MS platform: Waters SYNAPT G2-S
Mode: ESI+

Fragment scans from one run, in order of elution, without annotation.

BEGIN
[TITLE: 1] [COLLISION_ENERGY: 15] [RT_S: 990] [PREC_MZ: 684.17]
# Product m/z|Abundance
147.06|27
147.06|10
207.02|24
207.03|7
221.08|27
222.09|7
224.06|9
227.35|6
264.30|17
266.02|11
266.99|48
267.99|8
281.03|10
281.04|8
282.03|10
282.05|7
290.68|12
324.97|11
324.98|11
326.96|11
341.01|85
342.00|80
343.00|28
344.00|7
355.06|100
356.06|26
400.97|17
400.98|7
402.97|10
429.07|59
430.07|22
431.07|25
431.08|8
449.82|6
499.72|6
684.17|21
END

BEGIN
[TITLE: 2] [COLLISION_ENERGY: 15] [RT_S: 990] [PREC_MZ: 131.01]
# Product m/z|Abundance
85.65|28
93.05|100
107.06|26
END

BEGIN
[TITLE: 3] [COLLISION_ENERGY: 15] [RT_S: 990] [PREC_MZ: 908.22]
# Product m/z|Abundance
73.05|18
147.06|13
155.63|6
170.64|20
176.60|9
207.03|26
221.08|63
222.08|19
222.09|17
223.07|8
266.99|24
281.04|56
282.04|25
283.04|9
283.04|10
341.01|59
342.01|44
342.99|9
343.00|44
350.05|12
351.95|6
355.06|100
356.05|49
357.05|33
357.06|8
400.96|10
429.07|53
430.07|63
431.07|57
432.06|21
432.08|6
721.25|8
871.70|6
906.20|7
908.21|48
908.23|33
END

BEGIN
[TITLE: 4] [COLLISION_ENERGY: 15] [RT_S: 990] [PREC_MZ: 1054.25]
# Product m/z|Abundance
73.05|7
119.89|4
147.06|15
207.03|19
221.08|57
222.08|8
225.03|5
266.99|11
267.99|6
281.04|32
281.04|37
282.04|24
283.04|6
324.98|6
327.95|4
341.01|48
342.00|5
355.06|100
356.06|34
357.05|19
358.06|4
360.12|5
372.56|4
415.02|10
416.02|10
429.07|29
430.07|7
431.06|4
431.07|8
465.07|4
490.03|4
503.08|15
504.09|6
577.10|6
819.94|4
1054.25|47
END

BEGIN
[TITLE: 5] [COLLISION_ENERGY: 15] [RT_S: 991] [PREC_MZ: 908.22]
# Product m/z|Abundance
73.05|21
94.97|14
147.06|10
207.03|34
208.03|8
221.08|59
222.07|7
223.07|11
266.99|25
267.00|11
268.99|13
281.04|47
282.04|44
283.03|12
283.04|15
295.09|11
297.94|9
341.01|66
342.01|41
342.02|9
343.00|49
344.00|10
355.06|100
356.06|53
357.05|21
357.06|11
400.96|17
415.03|9
429.07|67
430.07|52
431.07|42
431.08|9
432.08|12
490.70|10
732.23|8
908.21|84
END

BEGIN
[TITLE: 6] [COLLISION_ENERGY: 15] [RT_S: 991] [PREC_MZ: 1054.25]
# Product m/z|Abundance
73.05|7
74.05|3
147.06|9
151.07|3
207.03|8
208.03|3
221.08|50
222.08|10
266.99|14
281.04|66
281.50|4
282.04|18
295.10|15
324.98|3
341.00|28
342.01|12
343.00|5
355.06|100
356.06|33
357.05|10
357.06|4
358.05|3
400.97|5
415.02|8
429.07|43
430.07|7
449.02|4
460.30|4
503.08|20
504.08|7
505.10|3
516.01|5
577.10|3
607.51|6
680.47|4
1054.24|41
END

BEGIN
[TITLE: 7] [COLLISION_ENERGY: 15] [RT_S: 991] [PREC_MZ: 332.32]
# Product m/z|Abundance
56.45|5
78.99|7
81.07|6
91.05|35
92.06|4
95.52|7
122.95|13
138.95|38
152.48|4
156.96|5
162.98|4
162.99|7
164.96|5
164.97|4
166.94|6
179.51|5
188.98|8
190.98|5
201.00|8
202.98|15
203.98|8
204.62|4
218.03|4
219.01|38
222.84|7
226.51|4
240.26|55
241.26|11
259.11|7
261.05|15
262.05|7
273.19|6
287.32|6
288.88|5
307.18|4
332.32|100
END

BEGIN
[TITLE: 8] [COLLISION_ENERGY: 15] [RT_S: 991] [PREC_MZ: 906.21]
# Product m/z|Abundance
73.05|14
147.06|16
149.04|4
207.03|23
209.02|5
221.08|60
222.07|8
222.08|7
223.08|10
266.99|23
281.04|55
282.04|15
283.04|7
295.09|5
320.40|4
326.95|8
341.00|93
342.01|25
343.00|10
343.01|5
355.06|100
356.06|36
357.06|18
400.97|17
400.98|4
401.97|7
415.02|14
416.02|6
429.07|90
430.07|20
431.06|6
431.07|17
432.07|6
503.08|5
504.08|4
906.22|54
END

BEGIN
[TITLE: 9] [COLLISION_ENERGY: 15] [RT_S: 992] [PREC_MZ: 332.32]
# Product m/z|Abundance
81.07|5
85.01|3
91.05|11
91.06|10
117.00|4
120.96|3
136.11|3
136.97|4
138.95|30
138.95|7
146.99|6
147.17|4
148.97|7
156.96|9
159.05|3
160.97|4
164.96|13
172.97|3
174.98|4
176.96|3
182.98|4
194.97|14
195.54|3
196.40|3
200.86|3
219.01|6
220.00|3
220.99|4
240.26|14
240.26|30
241.26|10
248.11|3
261.05|15
263.02|3
267.62|3
332.32|100
END

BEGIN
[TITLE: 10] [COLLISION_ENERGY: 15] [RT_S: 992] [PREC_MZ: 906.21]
# Product m/z|Abundance
73.05|13
147.06|22
207.03|42
208.02|5
221.08|82
222.08|11
223.07|5
225.04|5
266.99|30
267.99|6
281.04|79
282.04|5
282.05|5
283.04|9
295.09|8
324.97|9
326.95|10
341.01|85
342.01|33
343.00|15
355.06|91
356.05|44
357.05|17
369.11|5
392.04|6
401.97|6
402.97|7
415.02|11
416.02|6
417.01|5
429.07|100
430.07|42
431.07|29
432.08|6
718.15|5
906.22|66
END

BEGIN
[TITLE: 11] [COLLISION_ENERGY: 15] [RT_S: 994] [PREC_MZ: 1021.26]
# Product m/z|Abundance
355.05|19
551.42|14
1021.19|37
1021.25|100
END

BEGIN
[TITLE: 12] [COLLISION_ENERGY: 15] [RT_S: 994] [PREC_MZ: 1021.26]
# Product m/z|Abundance
191.07|70
244.11|66
563.59|43
633.88|32
761.70|36
914.27|57
920.88|100
1021.28|43
END

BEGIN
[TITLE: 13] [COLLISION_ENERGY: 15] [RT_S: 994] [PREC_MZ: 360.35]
# Product m/z|Abundance
52.95|12
59.07|12
63.43|15
68.05|13
68.42|13
83.08|16
91.05|47
118.30|13
126.37|12
146.11|45
149.67|17
160.15|14
166.47|26
166.68|14
216.10|12
216.16|21
242.93|16
248.98|13
265.22|16
267.48|24
268.29|44
268.30|31
271.72|23
273.68|15
279.34|25
305.14|12
312.56|14
319.15|12
328.75|31
332.26|23
336.30|21
344.08|16
347.93|16
350.77|12
360.35|100
360.35|46
END

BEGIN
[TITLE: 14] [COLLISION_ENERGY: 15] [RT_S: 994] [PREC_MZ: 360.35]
# Product m/z|Abundance
91.05|35
97.07|10
170.87|5
176.55|8
177.05|8
180.98|5
182.95|7
189.96|6
208.97|7
219.01|8
223.10|6
225.80|8
243.12|25
244.50|29
251.74|19
255.36|16
261.13|9
262.01|15
264.94|6
268.28|9
268.29|46
269.31|17
276.99|15
279.13|18
280.83|5
281.88|7
283.96|13
292.48|7
293.78|11
313.88|21
327.95|6
347.58|9
360.35|100
END

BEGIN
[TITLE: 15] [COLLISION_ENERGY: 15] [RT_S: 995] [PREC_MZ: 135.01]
# Product m/z|Abundance
94.31|100
105.00|57
END

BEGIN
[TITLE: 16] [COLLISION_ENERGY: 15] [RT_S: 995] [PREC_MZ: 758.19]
# Product m/z|Abundance
91.05|4
147.06|25
148.06|5
172.84|5
207.03|22
221.08|21
222.08|5
260.96|7
261.93|4
265.01|5
266.99|6
266.99|7
281.04|100
282.04|29
283.04|16
299.05|5
326.95|10
341.00|50
342.01|7
343.00|13
355.06|25
401.79|6
415.01|4
415.02|12
416.01|4
417.01|6
429.08|9
431.07|4
466.69|4
470.07|4
503.08|8
505.09|5
601.54|5
716.06|8
758.18|16
758.20|4
END

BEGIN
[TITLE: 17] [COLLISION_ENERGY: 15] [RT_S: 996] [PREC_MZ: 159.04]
# Product m/z|Abundance
81.90|72
103.02|41
115.05|46
117.00|56
159.04|100
END

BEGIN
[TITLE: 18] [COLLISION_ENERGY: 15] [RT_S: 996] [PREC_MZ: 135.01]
# Product m/z|Abundance
96.62|100
END

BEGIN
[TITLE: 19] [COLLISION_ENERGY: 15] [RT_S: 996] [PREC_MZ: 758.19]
# Product m/z|Abundance
73.05|9
147.06|22
149.04|4
149.06|6
159.04|6
183.36|4
207.02|11
221.08|12
222.08|5
257.40|3
267.99|4
281.04|100
282.04|9
282.05|20
283.04|10
296.18|4
299.06|4
319.50|4
325.97|9
326.95|14
341.00|29
342.01|10
343.00|4
355.06|18
356.06|14
361.01|5
404.11|5
415.02|9
415.03|5
429.07|15
503.09|16
504.09|5
506.08|5
572.41|13
633.10|4
758.19|14
END

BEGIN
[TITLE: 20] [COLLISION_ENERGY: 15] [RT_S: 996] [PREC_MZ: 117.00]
# Product m/z|Abundance
102.09|100
END

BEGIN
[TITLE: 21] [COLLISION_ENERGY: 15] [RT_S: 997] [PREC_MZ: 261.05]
# Product m/z|Abundance
50.96|36
52.30|47
53.42|74
73.07|26
74.86|39
75.85|62
98.93|31
102.37|48
107.06|23
117.01|40
120.11|26
122.96|49
130.39|40
132.01|25
132.90|57
146.99|82
167.12|53
169.76|51
172.24|51
183.58|81
192.70|64
194.41|95
200.22|23
201.00|52
208.53|39
209.26|22
214.31|82
218.29|42
218.40|43
225.22|30
227.08|26
230.10|25
233.06|61
246.26|78
255.03|52
261.23|100
END

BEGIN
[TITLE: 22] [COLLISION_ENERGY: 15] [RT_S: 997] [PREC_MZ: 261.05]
# Product m/z|Abundance
62.90|23
72.16|35
79.05|60
102.09|24
103.02|24
103.55|100
113.01|26
137.27|24
138.95|26
146.99|66
157.48|42
157.96|56
162.98|37
176.46|26
177.07|40
193.51|45
194.97|31
198.41|24
206.86|34
208.06|24
219.14|37
220.49|23
223.44|29
230.19|23
244.11|24
256.63|31
END

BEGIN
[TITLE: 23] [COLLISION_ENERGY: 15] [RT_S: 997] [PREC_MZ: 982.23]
# Product m/z|Abundance
73.05|7
147.06|13
207.03|37
208.02|7
208.03|7
209.02|6
221.08|50
222.08|7
223.07|10
266.99|18
267.99|9
281.04|100
282.04|42
283.04|14
295.09|6
326.95|8
341.01|55
342.01|24
343.00|17
355.06|51
356.05|9
356.06|17
357.05|18
357.06|6
415.02|12
416.02|9
429.07|40
430.07|32
431.07|24
432.07|8
503.09|13
504.09|15
505.09|17
506.09|8
980.23|10
982.23|69
END

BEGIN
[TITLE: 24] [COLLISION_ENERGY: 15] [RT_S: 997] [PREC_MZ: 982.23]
# Product m/z|Abundance
73.05|13
147.06|25
207.03|35
208.02|9
208.03|7
209.02|12
221.08|55
222.08|23
223.08|14
266.99|22
281.04|100
282.04|54
283.04|13
283.04|9
326.96|12
341.00|71
342.01|36
343.00|27
344.00|8
355.06|68
356.06|57
357.05|30
357.06|12
402.97|8
415.02|15
416.02|16
416.03|8
429.07|54
430.07|52
431.06|15
431.07|32
503.09|13
504.09|18
505.09|8
506.08|10
982.23|96
END

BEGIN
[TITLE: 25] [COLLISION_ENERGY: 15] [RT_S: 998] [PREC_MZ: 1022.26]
# Product m/z|Abundance
63.96|22
120.94|20
129.10|32
135.82|26
165.75|33
172.09|21
172.60|25
196.77|38
205.20|22
222.61|24
284.17|34
305.72|21
309.47|23
320.90|29
331.01|49
361.91|27
453.01|29
484.57|21
485.00|23
518.27|21
544.87|21
560.69|23
564.30|34
602.31|23
614.97|22
760.66|23
897.61|25
913.76|41
979.99|25
980.22|50
980.24|46
981.23|100
982.23|55
983.23|85
1022.24|23
1022.27|25
END

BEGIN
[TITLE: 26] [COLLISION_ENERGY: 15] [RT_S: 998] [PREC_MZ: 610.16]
# Product m/z|Abundance
73.05|13
105.17|10
147.06|9
207.03|22
221.08|59
221.08|22
222.08|9
223.08|5
228.17|6
247.76|6
250.96|14
265.01|19
266.99|84
267.99|8
268.99|13
268.99|9
281.04|66
282.04|12
299.84|5
326.95|13
355.06|100
356.06|54
357.06|32
362.50|6
370.21|8
382.97|6
400.97|13
401.97|11
402.96|7
413.64|5
417.03|7
467.86|16
490.03|9
545.84|7
588.17|7
610.17|8
END

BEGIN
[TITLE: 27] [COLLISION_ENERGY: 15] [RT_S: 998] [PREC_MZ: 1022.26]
# Product m/z|Abundance
62.94|16
115.36|14
170.40|9
213.07|9
225.12|13
228.20|15
235.05|19
259.13|11
276.96|19
300.06|16
312.51|9
336.09|9
345.15|14
381.05|18
393.71|16
402.84|9
502.16|36
513.00|52
527.62|16
572.70|35
583.60|11
593.69|100
666.31|17
671.15|12
739.20|14
810.70|9
925.31|15
937.03|16
955.62|13
964.67|20
1020.03|19
1022.26|48
END

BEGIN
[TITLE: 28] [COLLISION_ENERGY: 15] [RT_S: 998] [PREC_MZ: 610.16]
# Product m/z|Abundance
73.05|20
91.56|6
147.06|11
151.05|4
208.03|4
215.05|6
221.08|47
248.98|4
250.96|8
266.99|71
267.99|18
268.98|9
268.99|8
281.04|28
282.04|19
326.95|8
341.02|5
355.06|100
356.06|40
357.05|9
357.06|17
371.32|4
389.97|4
392.62|4
400.97|21
401.96|10
401.97|6
402.97|10
403.97|6
415.02|8
415.32|5
418.02|6
493.92|4
526.20|5
528.95|4
610.16|9
END

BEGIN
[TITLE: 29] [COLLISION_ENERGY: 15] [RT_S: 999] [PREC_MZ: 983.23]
# Product m/z|Abundance
73.05|11
147.06|19
207.03|36
208.03|14
209.02|21
221.08|59
222.08|21
223.08|10
266.99|18
268.99|10
281.04|100
282.04|35
283.04|47
284.04|9
285.04|10
295.09|23
341.01|36
342.00|12
342.01|22
343.00|34
355.06|46
356.06|24
357.06|37
358.05|17
417.02|12
429.07|25
430.07|28
431.07|26
431.08|11
432.07|9
503.09|23
504.08|11
505.08|18
692.49|9
981.24|15
983.23|91
END

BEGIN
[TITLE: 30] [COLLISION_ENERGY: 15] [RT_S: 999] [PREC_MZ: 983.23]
# Product m/z|Abundance
147.06|14
147.07|22
207.03|30
209.02|12
221.08|68
222.07|11
222.08|18
223.07|9
223.08|19
266.99|16
267.99|10
268.99|10
281.04|100
282.04|61
283.04|48
284.04|12
326.95|12
341.01|55
342.01|44
343.01|48
344.00|22
355.06|34
356.06|28
357.05|42
357.06|9
402.97|10
417.02|15
429.07|40
430.07|42
431.07|50
432.07|12
504.08|17
505.09|43
506.08|17
983.21|21
983.23|96
END

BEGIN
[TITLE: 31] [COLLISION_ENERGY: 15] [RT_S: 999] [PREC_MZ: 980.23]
# Product m/z|Abundance
73.05|9
147.06|17
207.03|21
208.03|4
221.08|47
222.08|9
222.08|2
266.99|10
281.04|100
282.04|27
283.04|10
295.10|4
326.95|8
341.00|53
342.01|14
343.00|8
355.06|60
356.06|12
357.05|9
365.99|3
369.11|3
400.97|7
415.02|13
416.02|4
429.07|38
430.07|18
431.06|8
431.07|6
474.99|3
503.08|10
503.09|10
504.08|15
505.09|6
815.67|3
966.21|2
980.23|40
END

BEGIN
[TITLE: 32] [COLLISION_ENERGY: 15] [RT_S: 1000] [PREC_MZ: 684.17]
# Product m/z|Abundance
73.05|8
147.06|9
207.03|58
207.03|9
221.08|51
266.99|41
281.04|19
282.04|10
316.94|5
324.98|14
325.97|8
341.01|100
342.01|31
343.00|11
343.01|16
344.00|5
348.77|9
355.06|39
356.06|5
357.05|9
359.00|9
375.47|6
400.97|12
402.11|16
402.97|10
417.53|5
418.02|5
420.39|5
429.07|53
429.08|11
430.08|15
431.07|16
517.68|12
630.38|14
658.72|7
684.17|32
END

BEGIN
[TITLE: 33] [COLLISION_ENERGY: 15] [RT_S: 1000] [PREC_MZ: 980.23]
# Product m/z|Abundance
73.05|12
147.06|23
148.06|5
149.04|5
207.03|24
221.08|51
222.08|14
223.08|7
266.99|7
267.00|5
267.99|5
281.04|100
282.04|36
283.04|13
295.09|6
324.98|3
326.96|10
341.01|63
342.00|5
342.01|14
343.00|8
355.06|57
356.06|20
357.06|15
358.05|4
400.97|6
415.02|21
417.02|4
429.07|62
430.07|27
431.07|10
503.09|33
504.09|12
505.08|5
505.09|4
980.23|52
END

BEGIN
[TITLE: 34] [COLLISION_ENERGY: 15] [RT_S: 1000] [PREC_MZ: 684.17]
# Product m/z|Abundance
73.05|13
147.06|10
148.34|7
149.48|19
207.03|40
221.08|36
224.06|8
225.17|5
266.99|32
267.51|5
281.04|23
281.95|8
282.05|8
324.97|9
326.96|8
341.01|100
341.88|6
342.00|32
343.00|29
355.06|26
356.05|23
357.06|21
371.09|11
400.97|11
400.97|7
401.97|10
429.07|57
429.08|14
430.07|25
430.09|9
431.07|16
432.07|6
479.04|6
582.04|5
684.15|7
684.18|25
END

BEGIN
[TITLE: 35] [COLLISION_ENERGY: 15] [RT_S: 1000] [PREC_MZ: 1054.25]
# Product m/z|Abundance
73.05|9
147.06|17
148.06|3
207.03|27
208.03|3
221.08|42
222.08|6
222.08|5
223.07|3
266.99|15
281.04|79
282.04|22
283.04|9
295.09|3
326.96|5
341.01|35
342.01|7
343.00|3
355.06|100
356.06|34
357.05|8
357.06|5
370.10|3
400.97|4
415.02|12
417.02|3
429.07|32
430.07|13
431.07|3
503.09|13
504.08|6
505.09|3
980.24|4
981.23|3
1054.25|31
1054.27|4
END

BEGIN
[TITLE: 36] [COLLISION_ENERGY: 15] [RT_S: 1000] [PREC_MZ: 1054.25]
# Product m/z|Abundance
73.05|7
147.06|8
149.04|3
207.03|26
208.03|4
221.08|38
222.08|10
223.07|3
266.99|14
267.99|3
268.99|4
270.11|5
281.04|77
282.04|16
283.04|4
295.09|8
326.96|4
341.01|40
342.01|10
343.00|5
355.06|100
356.06|24
357.06|13
400.97|3
415.02|13
416.02|5
417.02|4
429.07|24
430.07|11
431.07|4
474.98|4
503.08|12
504.09|4
505.08|3
1037.21|3
1054.25|37
END

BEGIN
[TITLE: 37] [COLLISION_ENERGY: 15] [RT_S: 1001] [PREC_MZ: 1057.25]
# Product m/z|Abundance
73.05|10
147.06|25
148.06|7
207.03|20
208.03|10
221.08|50
222.08|15
223.07|6
223.08|8
266.99|13
281.04|72
282.04|42
283.04|14
283.04|11
341.00|36
342.01|37
343.00|9
343.01|9
355.06|100
356.06|47
357.06|65
358.06|6
417.01|7
429.07|32
430.08|17
431.07|20
431.08|6
505.08|7
975.68|6
980.23|7
981.24|11
982.21|7
1054.24|20
1055.25|19
1057.24|36
1057.26|13
END

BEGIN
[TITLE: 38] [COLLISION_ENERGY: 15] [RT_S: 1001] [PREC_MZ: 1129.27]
# Product m/z|Abundance
73.05|9
147.06|8
207.03|13
208.03|7
209.03|5
221.08|40
222.08|19
223.07|9
266.99|11
267.44|5
281.04|65
282.04|11
283.04|21
341.01|50
342.01|17
355.06|100
356.05|13
356.06|15
357.05|19
369.11|5
415.02|7
415.03|5
416.02|5
417.55|4
429.07|34
429.08|21
430.07|35
431.07|10
432.07|6
503.09|17
504.09|7
504.10|5
505.10|5
668.79|6
1119.02|5
1129.26|33
END

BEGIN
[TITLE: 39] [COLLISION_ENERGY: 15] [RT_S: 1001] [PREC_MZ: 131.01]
# Product m/z|Abundance
128.05|100
END

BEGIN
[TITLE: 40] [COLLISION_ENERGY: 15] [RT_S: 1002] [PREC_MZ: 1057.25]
# Product m/z|Abundance
73.05|8
81.67|5
147.06|11
207.03|33
221.08|40
222.08|17
223.08|16
223.08|7
266.99|14
267.99|6
281.04|80
282.04|30
283.04|37
284.04|6
295.09|6
341.00|24
342.00|5
342.01|8
343.00|17
343.01|5
355.06|100
356.06|55
357.05|51
358.06|17
396.94|11
400.97|5
416.02|5
417.01|8
429.07|17
430.07|21
431.07|13
432.06|7
462.93|5
504.08|5
1057.24|22
1057.26|25
END
